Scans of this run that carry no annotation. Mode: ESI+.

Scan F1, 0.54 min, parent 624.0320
(622.0289) 100
(540.0042) 12
(477.9877) 5
(558.0147) 4
(393.9690) 3

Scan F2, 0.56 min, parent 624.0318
(622.0287) 100
(540.0047) 12
(477.9875) 5
(558.0136) 5
(393.9693) 4
(475.9915) 3

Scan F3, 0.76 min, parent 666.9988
(622.0259) 100
(623.0303) 15
(540.0032) 10
(602.0259) 5
(477.9895) 3

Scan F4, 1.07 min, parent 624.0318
(622.0290) 100
(540.0042) 12
(477.9877) 4
(558.0135) 4
(393.9689) 3
(475.9917) 3

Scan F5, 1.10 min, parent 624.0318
(622.0284) 100
(540.0040) 12
(477.9869) 5
(558.0142) 4

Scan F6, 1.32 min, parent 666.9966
(622.0249) 100
(623.0313) 16
(540.0011) 10
(477.9855) 4
(289.9987) 3
(623.1052) 3

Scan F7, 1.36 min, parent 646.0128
(644.0053) 100
(152.0553) 16
(507.4296) 15
(136.0580) 15
(319.2024) 13
(496.1202) 13
(345.0256) 13
(379.9384) 13
(434.7654) 13
(526.2686) 13
(521.0331) 13
(622.0430) 13
(219.0473) 12
(644.1502) 12
(536.7075) 12
(585.8314) 12
(362.0032) 12
(602.0302) 11
(312.1673) 11
(552.6749) 11
(620.0428) 11
(643.5746) 11
(603.0256) 10
(333.1194) 10
(359.2439) 10
(415.8766) 10
(429.8349) 10
(511.2562) 10

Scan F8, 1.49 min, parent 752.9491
(622.0258) 100
(709.9310) 37
(711.9245) 37
(729.9346) 31
(539.9982) 27
(705.9885) 26
(713.9102) 22
(455.9703) 21
(730.9358) 21
(546.1334) 19
(275.1129) 18
(519.9885) 17
(582.0135) 17
(406.4653) 16
(541.0111) 16
(689.9194) 16
(417.0246) 16
(671.9191) 15
(119.0334) 15
(488.9033) 15
(503.9163) 15
(393.9634) 15
(712.9204) 15
(747.9410) 15
(415.9663) 14
(441.5204) 14
(485.1570) 14
(373.9836) 14

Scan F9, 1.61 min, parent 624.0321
(622.0284) 100
(540.0042) 11
(477.9873) 5
(558.0140) 4

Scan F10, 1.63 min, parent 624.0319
(622.0287) 100
(540.0046) 12
(477.9870) 5
(558.0149) 4
(393.9687) 3

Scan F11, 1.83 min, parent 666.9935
(622.0268) 100
(623.0279) 20
(540.0050) 14
(477.9785) 7
(558.0143) 4
(455.9911) 3
(519.9955) 3
(602.0278) 3

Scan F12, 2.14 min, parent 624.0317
(622.0287) 100
(540.0045) 12
(558.0140) 4
(477.9872) 4
(475.9915) 3

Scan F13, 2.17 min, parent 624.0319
(622.0289) 100
(540.0046) 12
(477.9865) 5
(558.0142) 4
(393.9691) 3

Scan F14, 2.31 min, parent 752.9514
(540.0038) 100
(729.9321) 84
(711.9200) 78
(709.9191) 63
(705.9775) 38
(602.0150) 34
(693.9348) 34
(679.9636) 23
(727.6919) 21
(353.9401) 20
(518.0157) 20
(731.9659) 19
(622.0284) 18
(657.9806) 18
(731.9208) 18
(507.8686) 17
(403.8647) 17
(426.9756) 17
(518.9164) 17
(582.0121) 17
(395.9544) 17
(625.0371) 17
(185.9494) 16
(465.8652) 16
(268.1515) 16
(623.0311) 16
(651.9036) 16
(673.9317) 16

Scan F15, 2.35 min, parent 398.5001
(115.9581) 100
(229.9205) 30
(291.9355) 29
(353.9537) 29
(395.9666) 27
(295.9745) 26
(316.9499) 24
(175.9792) 24
(133.9689) 22
(113.9647) 22
(317.9430) 21
(309.9556) 20
(333.9400) 20
(246.9771) 20
(186.9604) 19
(391.9751) 18
(204.9724) 18
(375.9680) 18
(238.8687) 17
(271.9268) 17
(247.9240) 16
(274.9746) 16
(313.9453) 16
(125.9806) 16
(331.9478) 16
(277.9657) 15
(329.9589) 15
(165.8661) 15

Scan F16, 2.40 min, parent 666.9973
(622.0275) 100
(623.0259) 19
(540.0032) 14
(558.0083) 6
(501.0826) 4
(312.9370) 4
(624.0280) 4
(519.9955) 4
(428.9248) 4
(539.7236) 4
(377.2235) 4
(512.1512) 3
(477.6950) 3
(349.9539) 3
(477.9868) 3
(622.1141) 3
(634.1195) 3
(265.0553) 3
(351.9584) 3
(475.9804) 3
(309.9553) 3
(384.0450) 3
(330.8777) 3

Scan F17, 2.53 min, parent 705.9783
(644.0093) 100
(705.9786) 39
(97.0261) 27
(645.0113) 23
(602.0274) 22
(582.0096) 20
(704.0316) 17
(479.1384) 14
(325.9462) 14
(685.9948) 14
(622.0267) 13
(152.0531) 13
(539.9729) 13
(272.9972) 12
(382.9239) 12
(594.2570) 12
(192.9421) 11
(626.7380) 11
(158.9634) 11
(395.4749) 11
(680.3785) 11
(373.9568) 10
(645.9975) 10
(158.9960) 10
(389.8828) 10
(649.1995) 10
(686.0781) 10
(294.0562) 10

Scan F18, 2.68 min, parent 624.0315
(622.0286) 100
(540.0042) 11
(558.0146) 5
(477.9876) 4

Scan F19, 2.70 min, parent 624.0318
(622.0285) 100
(540.0040) 13
(477.9877) 6
(558.0143) 4
(393.9694) 3
(475.9906) 3

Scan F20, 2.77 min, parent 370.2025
(247.9288) 100
(228.9066) 89
(232.9409) 64
(308.8506) 64
(323.1032) 62
(290.9841) 60
(290.9651) 59
(220.9137) 58
(267.9695) 58
(196.8605) 57
(331.9562) 56
(289.9329) 55
(192.9781) 54
(254.1762) 54
(288.9252) 54
(299.1056) 53
(347.1855) 53
(353.9590) 52
(233.2231) 52
(332.9456) 52
(288.9766) 51
(47.0450) 50
(215.0356) 49
(225.8571) 48
(148.9999) 48
(163.0164) 48
(163.0520) 46
(176.0267) 46

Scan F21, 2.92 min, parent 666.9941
(622.0267) 100
(623.0289) 20
(540.0093) 18
(602.0214) 8
(476.0019) 6
(420.7882) 5
(282.8856) 4
(622.1321) 4
(559.7636) 4
(583.2224) 4
(558.0202) 4
(312.1747) 4
(457.9812) 4
(70.8915) 4
(393.9780) 4
(559.0126) 4
(541.0228) 4
(343.2044) 4
(166.0659) 4
(396.7740) 4
(136.0604) 4
(168.0029) 4
(327.9556) 4
(416.9601) 4
(425.2239) 4
(487.0640) 4
(125.9918) 4
(417.1549) 4

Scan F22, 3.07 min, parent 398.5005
(115.9587) 100
(133.9702) 49
(295.9781) 34
(113.9631) 27
(186.9592) 27
(395.9685) 21
(331.9482) 21
(247.9354) 20
(355.9556) 19
(289.9453) 19
(393.9662) 18
(333.1450) 17
(229.9241) 15
(315.6575) 14
(329.9525) 14
(375.9618) 14
(77.8913) 14
(310.9389) 13
(114.9669) 13
(353.9514) 13
(116.9644) 12
(312.9757) 12
(209.9562) 12
(235.9631) 12
(121.9989) 12
(195.0712) 12
(292.9292) 12
(326.9851) 12

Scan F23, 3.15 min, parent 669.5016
(622.0283) 100
(603.0267) 17
(623.0266) 17
(540.0122) 16
(152.0507) 12
(624.0347) 12
(602.0187) 11
(187.1441) 10
(393.9649) 10
(291.9502) 10
(460.6758) 10
(297.0327) 10
(248.9271) 9
(520.0040) 9
(415.9782) 9
(408.0019) 9
(395.9744) 9
(446.4103) 8
(659.9761) 8
(558.0858) 8
(351.9648) 8
(413.9820) 8
(477.9781) 8
(478.0083) 8
(539.0174) 8
(334.9325) 8
(514.7322) 8
(603.1138) 8

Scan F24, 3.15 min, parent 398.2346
(115.9588) 100
(133.9688) 24
(353.9539) 14
(295.9751) 14
(373.9566) 13
(393.9715) 12
(113.9673) 11
(335.1689) 11
(243.9410) 11
(247.9299) 11
(331.9527) 10
(261.9707) 10
(371.9591) 10
(351.9572) 9
(395.9737) 9
(333.9426) 9
(220.8900) 9
(313.9474) 9
(311.9422) 8
(177.9121) 8
(313.2029) 8
(394.9717) 8
(208.9695) 8
(157.9726) 8
(267.9890) 8
(277.2206) 8
(125.9940) 8
(287.9397) 7

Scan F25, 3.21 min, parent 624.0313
(622.0286) 100
(540.0039) 13
(477.9875) 5
(558.0146) 4

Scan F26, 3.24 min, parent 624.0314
(622.0287) 100
(540.0042) 13
(477.9873) 5
(558.0141) 5
(475.9919) 3

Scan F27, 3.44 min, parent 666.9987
(622.0269) 100
(623.0275) 19
(540.0022) 11
(393.9676) 5
(558.0157) 5
(321.2087) 5
(415.9742) 5
(477.9872) 5
(259.8099) 4
(582.3057) 4
(602.0189) 4
(385.0040) 4
(199.0082) 4
(390.1185) 4
(287.1406) 4
(224.9827) 4
(622.1658) 4
(346.0679) 4
(622.2427) 4
(354.9361) 4
(359.7793) 4
(559.0224) 4
(542.5397) 4
(623.1058) 4
(274.9351) 4
(289.9430) 4
(383.9088) 4
(414.9775) 4

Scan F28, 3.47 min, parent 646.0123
(644.0115) 100
(517.9955) 12
(136.0790) 11
(644.1003) 11
(97.0281) 10
(385.2420) 10
(477.4606) 10
(248.9836) 10
(242.8864) 10
(341.2371) 10
(562.0043) 10
(582.8383) 9
(646.0130) 9
(294.1075) 9
(450.7045) 9
(329.1698) 9
(509.7566) 8
(228.8724) 8
(319.8422) 8
(513.8352) 8
(498.8694) 8
(523.6912) 8
(535.9667) 8
(453.1427) 8
(606.6436) 8
(422.2001) 7
(495.1647) 7
(622.0174) 7

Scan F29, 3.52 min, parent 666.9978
(622.0267) 100
(623.0253) 19
(540.0046) 12
(393.9722) 8
(602.0236) 7
(541.0089) 6
(623.2300) 5
(478.9933) 5
(622.2032) 5
(475.9893) 4
(418.8943) 4
(221.7417) 4
(455.0954) 4
(413.9882) 4
(227.9981) 3
(303.0720) 3
(326.9125) 3
(429.2791) 3
(565.4684) 3
(158.9585) 3
(455.9772) 3
(524.7471) 3
(334.9620) 3
(421.1552) 3
(447.1205) 3
(112.0454) 3
(229.0167) 3
(457.2011) 3

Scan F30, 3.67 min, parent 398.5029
(115.9595) 100
(133.9694) 51
(393.9736) 30
(295.9741) 26
(247.9307) 24
(277.9594) 24
(351.9557) 23
(313.9403) 23
(290.9393) 21
(373.9649) 20
(113.9646) 19
(288.9268) 18
(175.9778) 18
(248.9133) 17
(375.9587) 17
(286.8579) 16
(338.2001) 16
(187.0001) 15
(118.9663) 15
(156.9974) 15
(295.1927) 15
(116.1217) 14
(225.8513) 14
(266.9456) 14
(290.9969) 14
(334.9473) 14
(357.4232) 14
(156.9725) 14

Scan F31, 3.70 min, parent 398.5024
(115.9597) 100
(133.9686) 73
(254.9233) 29
(331.9568) 27
(313.9392) 26
(245.9369) 26
(247.9284) 22
(157.9727) 20
(357.2300) 19
(204.9747) 17
(274.9361) 17
(290.9247) 17
(113.9641) 14
(305.9790) 14
(247.9513) 13
(339.2198) 13
(375.9703) 13
(244.9250) 13
(191.9607) 12
(192.0240) 12
(292.0150) 12
(295.9832) 12
(168.0029) 12
(195.9831) 12
(229.9188) 11
(233.0199) 11
(243.0167) 11
(268.8880) 11

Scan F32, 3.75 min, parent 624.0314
(622.0285) 100
(540.0040) 12
(477.9872) 5
(558.0150) 4
(393.9696) 3
(475.9917) 3

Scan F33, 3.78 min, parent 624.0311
(622.0285) 100
(540.0042) 13
(477.9881) 5
(558.0139) 5
(393.9684) 4
(475.9915) 4

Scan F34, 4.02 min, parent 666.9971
(622.0280) 100
(623.0250) 12
(624.0406) 11
(540.0098) 8
(602.0270) 5
(312.0202) 4
(413.9742) 4
(464.8881) 4
(248.0061) 4
(496.9269) 4
(457.9874) 3
(346.0163) 3
(477.9853) 3
(351.0148) 3
(475.9994) 3
(664.9852) 3
(393.9897) 3
(402.1532) 3
(476.8052) 3
(525.8589) 3
(151.9821) 3

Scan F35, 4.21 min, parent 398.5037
(115.9591) 100
(133.9681) 31
(393.9688) 24
(113.9623) 23
(336.9912) 21
(269.9405) 15
(333.9505) 14
(254.9211) 13
(247.9296) 13
(373.9615) 12
(185.9522) 11
(331.9481) 11
(62.0026) 11
(332.9388) 11
(141.9613) 10
(289.9443) 10
(136.9522) 10
(352.9465) 10
(349.2202) 10
(358.9490) 10
(356.9534) 9
(238.2833) 9
(287.9428) 9
(166.9559) 9
(277.9691) 9
(152.8876) 9
(244.0060) 9
(353.1853) 9

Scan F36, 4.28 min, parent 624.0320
(622.0289) 100
(540.0044) 12
(477.9873) 5
(558.0143) 4
(393.9695) 3

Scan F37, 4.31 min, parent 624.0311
(622.0285) 100
(540.0042) 12
(477.9870) 6
(558.0143) 5
(393.9690) 4
(455.9855) 3

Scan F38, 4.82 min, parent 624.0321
(622.0282) 100
(540.0037) 11
(477.9876) 5
(558.0148) 4
(475.9916) 4
(393.9680) 3

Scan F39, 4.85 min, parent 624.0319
(622.0292) 100
(540.0045) 11
(477.9878) 5
(558.0150) 4
(475.9911) 3
(393.9695) 3

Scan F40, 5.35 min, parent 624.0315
(622.0290) 100
(540.0050) 12
(477.9883) 5
(558.0155) 4
(475.9921) 3
(393.9694) 3

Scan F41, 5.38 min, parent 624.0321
(622.0291) 100
(540.0045) 12
(477.9874) 5
(558.0150) 5
(393.9695) 3

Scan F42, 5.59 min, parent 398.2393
(115.9594) 100
(247.9306) 43
(133.9687) 22
(331.2196) 21
(393.9723) 21
(309.9510) 20
(292.9873) 19
(131.9751) 18
(151.9969) 17
(295.9744) 17
(355.9514) 16
(373.9739) 15
(241.9396) 14
(288.9299) 14
(335.9885) 14
(229.9172) 14
(246.9930) 13
(127.8326) 13
(339.2192) 13
(147.0315) 13
(185.9469) 13
(170.9660) 12
(249.9005) 12
(188.0126) 12
(346.7674) 12
(134.9753) 12
(206.8287) 12
(219.0976) 11

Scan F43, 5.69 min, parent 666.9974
(622.0261) 100
(623.0316) 15
(539.9990) 11
(416.9630) 5
(558.0035) 5
(129.1010) 5
(624.0330) 5
(477.9900) 4
(607.3393) 4
(592.7178) 4
(238.9344) 4
(434.4179) 3
(382.6754) 3
(443.0739) 3
(520.2899) 3
(520.0099) 3
(665.4159) 3
(559.0774) 3
(231.0851) 3
(262.8950) 3
(580.2885) 3

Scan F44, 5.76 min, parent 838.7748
(129.1017) 100
(120.0802) 32
(136.0750) 27
(215.1013) 26
(187.1414) 22
(245.0757) 22
(213.0863) 20
(266.1197) 20
(696.2597) 19
(240.1332) 19
(429.1805) 18
(332.1274) 18
(315.1615) 17
(110.0735) 17
(184.0705) 17
(148.0618) 17
(298.1588) 16
(221.1304) 16
(316.0959) 16
(244.0907) 16
(202.1273) 16
(268.1649) 16
(104.0528) 16
(130.1023) 16
(252.1269) 16
(401.1783) 15
(173.0521) 15
(197.0881) 15

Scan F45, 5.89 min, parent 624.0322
(622.0292) 100
(540.0048) 12
(477.9882) 5
(558.0157) 4
(393.9689) 3
(475.9910) 3

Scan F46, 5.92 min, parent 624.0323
(622.0287) 100
(540.0051) 12
(477.9879) 6
(558.0136) 5
(455.9853) 3
(393.9695) 3
(475.9927) 3

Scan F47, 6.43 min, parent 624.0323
(622.0293) 100
(540.0043) 14
(477.9876) 4
(558.0154) 4
(475.9925) 3
(393.9698) 3

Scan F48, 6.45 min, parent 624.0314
(622.0292) 100
(540.0051) 12
(477.9878) 5
(558.0145) 5
(475.9923) 3
(393.9693) 3

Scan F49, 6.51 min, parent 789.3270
(110.0714) 100
(136.0754) 93
(129.1023) 88
(159.0898) 71
(120.0807) 65
(130.0634) 51
(288.1368) 32
(227.1008) 31
(183.1476) 29
(201.1186) 28
(537.3474) 27
(169.0980) 27
(424.2647) 27
(159.1188) 27
(199.1053) 26
(185.0913) 25
(195.0822) 24
(244.1280) 24
(152.1415) 23
(215.1420) 22
(131.0673) 22
(240.1343) 22
(165.0762) 22
(228.1763) 22
(298.1732) 21
(714.8754) 21
(201.1396) 21
(358.1714) 21

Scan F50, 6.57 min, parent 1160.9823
(129.1019) 100
(261.1581) 60
(215.1012) 58
(120.0829) 53
(243.1316) 49
(197.1258) 49
(228.1686) 46
(187.1062) 43
(231.1705) 40
(244.0924) 39
(356.2305) 37
(577.1532) 37
(462.1336) 35
(233.1622) 33
(770.4239) 33
(274.0878) 32
(185.1632) 31
(1112.5675) 30
(155.0781) 29
(159.0914) 28
(742.7227) 27
(332.1275) 26
(330.1286) 26
(115.0852) 26
(418.2359) 26
(844.9407) 26
(390.1963) 25
(469.3033) 25

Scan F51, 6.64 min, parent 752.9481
(129.1019) 100
(120.0791) 69
(104.0506) 41
(136.0760) 39
(200.1353) 33
(110.0714) 32
(213.0856) 31
(241.1341) 28
(539.9967) 27
(729.9329) 27
(146.0623) 26
(731.9293) 25
(237.1291) 25
(208.1085) 25
(519.9858) 25
(228.1394) 24
(231.0983) 24
(189.0836) 23
(180.1019) 23
(203.0998) 23
(240.1326) 23
(186.1239) 22
(207.1129) 22
(130.0649) 22
(169.0998) 22
(692.4075) 22
(267.1197) 21
(370.1233) 21

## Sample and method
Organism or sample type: Homo sapiens
Instrument: maXis
Study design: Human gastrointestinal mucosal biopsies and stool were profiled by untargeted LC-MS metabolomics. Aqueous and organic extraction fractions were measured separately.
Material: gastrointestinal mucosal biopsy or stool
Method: aqueous extract, maXis
Data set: Human dataset
